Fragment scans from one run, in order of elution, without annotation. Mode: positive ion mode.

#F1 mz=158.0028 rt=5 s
55.9348 -> 130
78.9971 -> 103
97.0076 -> 436
106.9919 -> 472
125.0024 -> 999
125.9609 -> 33
128.9506 -> 140
135.9453 -> 65
146.9612 -> 79
153.9558 -> 46

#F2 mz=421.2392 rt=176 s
70.0653 -> 15
72.0810 -> 11
86.0966 -> 12
89.0597 -> 10
227.2010 -> 15
340.1782 -> 19
340.6791 -> 7
421.2451 -> 999

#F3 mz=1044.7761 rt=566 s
57.0704 -> 39
81.0700 -> 43
89.0596 -> 45
95.0855 -> 54
199.1691 -> 241
227.2007 -> 999
255.2316 -> 945
255.2575 -> 41
256.2348 -> 42
283.2623 -> 265

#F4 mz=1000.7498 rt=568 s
57.0703 -> 49
89.0599 -> 52
199.1691 -> 679
227.2006 -> 999
228.2046 -> 47
255.2312 -> 971
283.2630 -> 593
393.3732 -> 168
592.2636 -> 47
954.0984 -> 46

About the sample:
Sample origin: Homo sapiens
Mass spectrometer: Q Exactive
Study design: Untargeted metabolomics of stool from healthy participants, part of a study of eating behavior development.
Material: stool
Extract: ethanol-water (9:1)
Method: C18 RP-UHPLC, Q Exactive, positive mode
Clinical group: healthy
Data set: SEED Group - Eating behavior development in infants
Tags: Metabolomics
